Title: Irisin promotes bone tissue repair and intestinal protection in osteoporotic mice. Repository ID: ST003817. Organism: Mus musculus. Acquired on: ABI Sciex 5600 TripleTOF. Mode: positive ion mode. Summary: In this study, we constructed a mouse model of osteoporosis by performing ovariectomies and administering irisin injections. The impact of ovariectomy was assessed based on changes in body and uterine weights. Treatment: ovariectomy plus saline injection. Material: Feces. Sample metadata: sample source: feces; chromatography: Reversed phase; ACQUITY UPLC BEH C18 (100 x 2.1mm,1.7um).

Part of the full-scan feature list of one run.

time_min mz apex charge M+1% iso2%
1.58 200.1283 1.5e6 - - -
1.58 203.0553 1.3e6 - - -
1.59 494.2108 6.7e6 1 19 -
1.59 166.0501 2.1e6 - - -
1.59 186.1854 1.8e6 - - -
1.59 203.0815 1.4e6 - - -
1.59 317.1824 1.4e6 - - -
1.59 119.0355 1.4e6 - - -
1.59 254.0662 1.0e6 - - -
1.61 189.1236 8.6e6 1 9 -
1.61 155.0816 6.7e6 1 11 -
1.61 90.5264 6.7e6 - - -
1.61 100.0842 6.4e6 - - -
1.61 141.9587 3.7e6 - - -
1.61 221.0923 3.4e6 - - -
1.61 125.9865 2.8e6 - - -
1.61 159.0766 2.4e6 - - -
1.61 445.1206 1.6e6 - - -
1.61 400.1467 1.5e6 - - -
1.61 123.0407 1.2e6 - - -
1.61 158.9614 1.2e6 - - -
1.62 307.1226 1.1e7 1 20 -
1.62 253.0828 9.6e6 1 10 -
1.62 193.1339 1.9e6 - - -
1.62 239.1143 1.6e6 - - -
1.62 154.0611 1.0e6 - - -
1.62 137.0561 9.7e5 - - -
1.63 182.1290 6.0e6 - - -
1.63 222.0800 2.7e6 - - -
1.64 266.1253 5.2e6 - - -
1.64 113.9640 3.8e6 - - -
1.64 79.0548 3.5e6 - - -
1.64 423.1980 3.5e6 - - -
1.64 205.1954 1.6e6 - - -
1.64 209.0672 1.3e6 - - -
1.64 150.0777 1.1e6 - - -
1.64 213.1349 1.0e6 - - -
1.65 158.1177 6.7e6 1 10 -
1.65 254.1615 3.0e6 - - -
1.65 337.1513 2.1e6 - - -
1.66 217.1915 9.7e6 1 13 -
1.66 229.1551 7.1e6 1 14 -
1.66 150.0552 5.0e6 - - -
1.66 181.0974 2.8e6 - - -
1.67 167.0817 3.4e6 - - -
1.67 154.0380 2.7e6 - - -
1.67 309.1451 2.1e6 - - -
1.67 184.0970 1.2e6 - - -
1.67 230.1503 1.0e6 - - -
1.68 225.1602 1.0e7 1 12 -
1.68 287.1429 2.6e6 - - -
1.68 269.0886 2.4e6 - - -
1.68 110.0353 2.2e6 - - -
1.68 228.1711 2.2e6 - - -
1.68 259.0930 2.0e6 - - -
1.68 187.1444 1.8e6 - - -
1.68 254.1029 1.6e6 - - -
1.68 305.1501 1.4e6 - - -
1.68 154.0249 1.4e6 - - -
1.69 271.1407 1.9e6 - - -
1.71 212.0922 7.3e6 - - -
1.71 154.0500 5.9e6 - - -
1.71 240.1235 2.8e6 - - -
1.71 299.0825 1.4e6 - - -
1.71 293.1139 1.1e6 - - -
1.71 156.0293 9.9e5 - - -
1.72 213.0875 3.7e6 - - -
1.72 239.1031 3.1e6 - - -
1.72 251.1506 2.6e6 - - -
1.72 257.1136 2.5e6 - - -
1.72 294.1813 2.4e6 - - -
1.72 150.0916 2.4e6 - - -
1.72 233.1138 1.9e6 - - -
1.72 224.0783 1.8e6 - - -
1.72 180.1022 1.6e6 - - -
1.72 270.2182 1.5e6 - - -
1.72 111.0444 1.4e6 - - -
1.72 262.1655 1.3e6 - - -
1.72 297.1564 1.2e6 - - -
1.72 194.1040 1.1e6 - - -
1.72 316.1510 1.0e6 - - -
1.72 359.1819 1.0e6 - - -
1.72 355.1982 9.9e5 - - -
1.73 280.2026 9.1e6 1 16 -
1.73 225.1239 4.7e6 - - -
1.73 273.1450 3.6e6 - - -
1.73 196.1448 2.6e6 - - -
1.73 160.0760 2.2e6 - - -
1.73 342.1668 1.9e6 - - -
1.73 343.1984 1.9e6 - - -
1.73 264.1351 1.9e6 - - -
1.73 218.0928 1.6e6 - - -
1.73 216.0330 1.3e6 - - -
1.73 256.1666 1.3e6 - - -
1.73 265.1916 1.1e6 - - -
1.73 341.1826 1.0e6 - - -
1.74 156.1077 4.3e6 - - -
1.74 245.1611 3.6e6 - - -
1.74 164.0934 3.0e6 - - -
1.74 137.1074 2.9e6 - - -
1.74 188.1192 1.7e6 - - -
1.74 346.1979 1.5e6 - - -
1.74 252.1346 1.0e6 - - -
1.75 245.1502 6.9e6 1 11 -
1.75 204.0871 6.1e6 - - -
1.75 662.7442 5.1e6 2 59 -
1.75 351.1769 4.4e6 1 13 -
1.75 226.1079 4.1e6 - - -
1.75 266.1506 3.1e6 - - -
1.75 226.1190 2.6e6 - - -
1.75 299.6427 2.6e6 - - -
1.75 117.6022 1.5e6 - - -
1.75 216.1349 9.9e5 - - -
1.76 172.0607 5.3e6 - - -
1.76 152.0709 5.2e6 - - -
1.76 210.0766 4.7e6 - - -
1.76 283.0878 4.3e6 2 24 -
1.76 216.0872 3.4e6 - - -
1.76 365.1927 2.3e6 - - -
1.76 125.1076 1.4e6 - - -
1.76 259.1658 1.2e6 - - -
1.76 141.0660 1.2e6 - - -
1.76 322.1771 1.0e6 - - -
1.77 266.1870 3.3e6 - - -
1.77 283.1298 1.9e6 - - -
1.77 142.0976 1.3e6 - - -
1.77 283.1658 1.2e6 - - -
1.77 280.0858 1.2e6 - - -
1.77 743.7708 1.0e6 - - -
1.77 156.0769 1.0e6 - - -
1.78 214.1191 7.9e6 1 12 -
1.78 256.1775 6.9e6 - - -
1.78 407.2035 2.7e6 - - -
1.78 198.1241 2.2e6 - - -
1.78 110.5944 2.1e6 - - -
1.78 238.0942 1.8e6 - - -
1.78 250.1654 1.2e6 - - -
1.78 299.1244 1.2e6 - - -
1.78 186.1240 1.0e6 - - -
1.78 320.1719 1.0e6 - - -
1.79 142.1228 5.8e6 - - -
1.79 298.1154 2.4e6 - - -
1.79 293.1503 1.6e6 - - -
1.81 101.0602 8.1e6 - - -
1.81 166.0728 6.3e6 - - -
1.81 269.1139 2.3e6 - - -
1.81 426.1980 2.0e6 - - -
1.81 266.0893 1.4e6 - - -
1.81 194.0815 1.4e6 - - -
1.81 231.1708 1.3e6 - - -
1.81 322.1881 1.1e6 - - -
1.81 311.1719 1.1e6 - - -
1.82 282.1205 9.1e6 - - -
1.82 100.1126 7.1e6 - - -
1.82 151.1232 5.9e6 - - -
1.82 257.1324 4.5e6 - - -
1.82 263.0968 3.0e6 - - -
1.82 254.1392 2.1e6 - - -
1.82 176.0964 1.7e6 - - -
1.82 165.1025 1.3e6 - - -
1.82 136.1122 1.2e6 - - -
1.82 226.0716 1.1e6 - - -
1.82 329.1824 1.1e6 - - -
1.82 328.1872 1.0e6 - - -
1.82 347.1465 1.0e6 - - -
1.83 87.0447 7.6e6 - - -
1.83 177.1026 2.0e6 - - -
1.83 193.0976 1.7e6 - - -
1.83 127.5970 1.7e6 - - -
1.83 277.1403 1.1e6 - - -
1.83 169.0610 1.0e6 - - -
1.84 318.2030 3.1e6 - - -
1.84 255.1457 2.4e6 - - -
1.84 300.1923 2.1e6 - - -
1.84 238.1555 1.8e6 - - -
1.84 169.1338 1.6e6 - - -
1.84 113.0237 1.1e6 - - -
1.85 231.1456 1.0e7 1 10 -
1.85 150.0776 6.1e6 - - -
1.85 379.2082 5.7e6 1 16 -
1.85 288.1922 4.6e6 - - -
1.85 310.1765 3.2e6 - - -
1.85 173.1651 3.0e6 - - -
1.85 215.0488 3.0e6 - - -
1.85 173.1288 2.9e6 - - -
1.85 88.1127 2.5e6 - - -
1.85 228.1347 2.3e6 - - -
1.85 348.1771 1.7e6 - - -
1.85 396.1876 1.7e6 - - -
1.85 205.1267 1.5e6 - - -
1.85 281.1139 1.4e6 - - -
1.85 232.0577 1.4e6 - - -
1.85 170.5446 1.4e6 - - -
1.85 167.0567 1.3e6 - - -
1.85 113.0600 1.1e6 - - -
1.85 225.0874 1.1e6 - - -
1.85 340.1510 1.1e6 - - -
1.85 480.2563 1.0e6 - - -
1.86 243.0980 9.3e6 1 12 -
1.86 377.1926 8.7e6 1 16 -
1.86 117.0549 6.5e6 - - -
1.86 81.0341 4.7e6 - - -
1.86 279.1013 3.5e6 - - -
1.86 316.1872 2.3e6 - - -
1.86 242.1504 1.7e6 - - -
1.86 170.1291 1.5e6 - - -
1.86 292.1661 1.3e6 - - -
1.86 315.1558 1.3e6 - - -
1.86 264.1344 1.2e6 - - -
1.87 243.1344 8.9e6 1 10 -
1.87 99.0445 8.4e6 - - -
1.87 209.1289 6.1e6 - - -
1.87 490.1924 5.9e6 1 25 -
1.87 272.1610 5.0e6 - - -
1.87 285.1814 3.5e6 - - -
1.87 206.0451 3.1e6 - - -
1.87 285.1449 2.6e6 - - -
1.87 148.1122 2.6e6 - - -
1.87 318.1666 2.6e6 - - -
1.87 284.1610 2.1e6 - - -
1.87 172.0970 2.0e6 - - -
1.87 344.1819 2.0e6 - - -
1.87 253.1551 1.9e6 - - -
1.87 268.1657 1.7e6 - - -
1.87 270.1341 1.7e6 - - -
1.87 359.2182 1.7e6 - - -
1.87 303.1458 1.5e6 - - -
1.87 345.1774 1.5e6 - - -
1.87 324.1925 1.4e6 - - -
1.87 301.1401 1.3e6 - - -
1.87 182.0526 1.2e6 - - -
1.87 308.1715 1.2e6 - - -
1.87 246.0379 1.2e6 - - -
1.87 308.1612 1.2e6 - - -
1.87 177.0662 1.1e6 - - -
1.87 349.1514 1.1e6 - - -
1.87 333.1662 1.0e6 - - -
1.87 276.1558 1.0e6 - - -
1.87 313.1401 1.0e6 - - -
1.87 371.1460 9.9e5 - - -
1.87 338.1716 9.8e5 - - -
1.88 225.1601 9.2e6 1 11 -
1.88 227.1030 8.1e6 1 11 -
1.88 151.0615 4.5e6 - - -
1.88 257.1501 3.8e6 - - -
1.88 243.0503 3.0e6 - - -
1.88 409.1974 2.6e6 - - -
1.88 261.0609 2.6e6 - - -
1.88 289.1549 2.4e6 - - -
1.88 290.1715 2.3e6 - - -
1.88 120.0759 2.3e6 - - -
1.88 139.0754 2.2e6 - - -
1.88 237.0985 2.1e6 - - -
1.88 396.1758 1.7e6 - - -
1.88 230.1137 1.6e6 - - -
1.88 275.1969 1.5e6 - - -
1.88 450.2454 1.5e6 - - -
1.88 214.1441 1.3e6 - - -
1.88 354.1664 1.1e6 - - -
1.88 178.0500 1.1e6 - - -
1.88 317.1826 1.0e6 - - -
1.88 222.1608 1.0e6 - - -
1.88 256.1297 1.0e6 - - -
1.89 412.2084 5.1e6 1 19 -
1.89 279.1710 2.3e6 - - -
1.89 209.0923 1.7e6 - - -
1.89 238.1441 1.3e6 - - -
1.89 313.1765 1.3e6 - - -
1.89 208.0972 1.3e6 - - -
1.89 245.1862 1.3e6 - - -
1.89 292.1394 1.1e6 - - -
1.91 231.1343 6.7e6 - - -
1.91 91.0547 5.5e6 - - -
1.91 389.1348 4.5e6 - - -
1.91 276.1083 4.4e6 - - -
1.91 244.1183 3.9e6 - - -
1.91 261.1531 2.8e6 - - -
1.91 77.0392 2.8e6 - - -
1.91 121.0511 2.4e6 - - -
1.91 171.1127 2.1e6 - - -
1.91 238.1189 1.7e6 - - -
1.91 426.1399 1.7e6 - - -
1.91 367.2063 1.5e6 - - -
1.91 234.1604 1.5e6 - - -
1.91 303.2001 1.4e6 - - -
1.91 190.0865 1.3e6 - - -
1.91 235.1443 1.2e6 - - -
1.92 107.0495 8.6e6 - - -
1.92 200.0919 6.9e6 1 13 -
1.92 167.0837 6.6e6 - - -
1.92 441.1873 4.6e6 1 23 -
1.92 118.0654 3.4e6 - - -
1.92 299.1968 3.3e6 - - -
1.92 311.1243 2.9e6 - - -
1.92 295.1294 2.6e6 - - -
1.92 95.0496 2.4e6 - - -
1.92 93.0704 2.3e6 - - -
1.92 121.0782 2.3e6 - - -
1.92 232.1184 1.8e6 - - -
1.92 282.1929 1.8e6 - - -
1.92 281.1067 1.3e6 - - -
1.93 213.1347 3.5e6 - - -
1.93 258.2180 1.8e6 - - -
1.94 195.1494 9.5e6 1 10 -
1.94 168.0293 9.1e6 1 9 -
1.94 379.1868 6.7e6 1 26 -
1.94 384.1155 4.3e6 - - -
1.94 251.0778 4.2e6 - - -
1.94 329.2076 3.9e6 - - -
1.94 363.1416 2.9e6 - - -
1.94 268.1184 2.7e6 - - -
1.94 159.1131 2.1e6 - - -
1.94 274.1767 1.4e6 - - -
1.95 294.1817 4.4e6 - - -
1.95 188.0379 3.1e6 - - -
1.95 272.1244 3.0e6 - - -
1.95 239.1395 2.4e6 - - -
1.95 304.1869 1.7e6 - - -
1.95 387.2605 1.3e6 - - -
1.95 325.1765 1.1e6 - - -
1.95 355.1614 1.0e6 - - -
1.95 422.2147 1.0e6 - - -
1.96 366.2140 1.0e6 - - -
1.96 132.0809 1.0e6 - - -
1.97 228.0507 7.0e6 - - -
1.97 224.0921 4.9e6 - - -
1.97 214.1078 4.6e6 - - -
1.97 267.1345 4.5e6 - - -
1.97 213.1237 4.5e6 - - -
1.97 281.1500 3.4e6 - - -
1.97 337.1624 3.2e6 - - -
1.97 227.1269 2.6e6 - - -
1.97 143.1181 2.3e6 - - -
1.97 297.1451 2.1e6 - - -
1.97 156.1134 1.8e6 - - -
1.97 123.0918 1.5e6 - - -
1.97 313.1875 1.3e6 - - -
1.97 408.1986 1.1e6 - - -
1.97 347.1819 1.1e6 - - -
1.97 357.1664 1.0e6 - - -
1.97 301.1764 1.0e6 - - -
1.97 341.1352 9.8e5 - - -
1.98 246.1453 8.7e6 1 11 -
1.98 160.0970 4.8e6 - - -
1.98 151.0867 4.4e6 - - -
1.98 125.0712 4.4e6 - - -
1.98 280.1186 3.4e6 - - -
1.98 277.1916 3.3e6 - - -
1.98 236.0957 2.5e6 - - -
1.98 195.1231 2.2e6 - - -
1.98 261.0987 1.6e6 - - -
1.98 178.0863 1.5e6 - - -
1.98 265.1188 1.4e6 - - -
1.98 411.1771 1.2e6 - - -
1.99 203.0553 5.8e6 - - -
1.99 202.1077 4.1e6 - - -
1.99 154.0500 3.7e6 - - -
1.99 234.1241 3.2e6 - - -
1.99 291.1459 2.4e6 - - -
1.99 254.1504 2.3e6 - - -
1.99 159.0548 1.8e6 - - -
1.99 142.0864 1.8e6 - - -
1.99 159.1495 1.5e6 - - -
1.99 175.0602 1.5e6 - - -
1.99 179.1288 1.5e6 - - -
1.99 185.0448 1.3e6 - - -
1.99 366.1667 1.3e6 - - -
1.99 87.0810 1.1e6 - - -
1.99 276.1710 1.0e6 - - -
2.01 368.1208 6.5e6 - - -
2.01 260.1603 5.1e6 - - -
2.01 242.1868 3.6e6 - - -
2.01 252.0733 3.4e6 - - -
2.01 330.1663 3.0e6 - - -
2.01 242.1010 2.9e6 - - -
2.01 312.1561 2.2e6 - - -
2.01 247.1120 2.1e6 - - -
2.01 184.0972 2.1e6 - - -
2.01 150.0494 1.9e6 - - -
2.01 273.1088 1.4e6 - - -
2.01 158.0358 1.2e6 - - -
2.01 258.0743 1.2e6 - - -
2.01 170.5628 1.0e6 - - -
2.02 223.1081 4.5e6 - - -
2.02 302.1720 4.5e6 - - -
2.02 284.1247 3.3e6 - - -
2.02 183.0769 2.5e6 - - -
2.02 342.2031 2.5e6 - - -
2.02 395.2034 2.3e6 - - -
2.02 132.0657 2.2e6 - - -
2.02 213.1601 2.1e6 - - -
2.02 335.1357 1.2e6 - - -
2.02 216.1235 1.1e6 - - -
2.02 238.1443 1.0e6 - - -
2.02 355.1509 9.8e5 - - -
2.03 269.1866 9.1e6 - - -
2.03 251.1506 3.5e6 - - -
2.03 364.2238 3.1e6 - - -
2.03 332.2187 3.1e6 - - -
2.03 346.1977 2.3e6 - - -
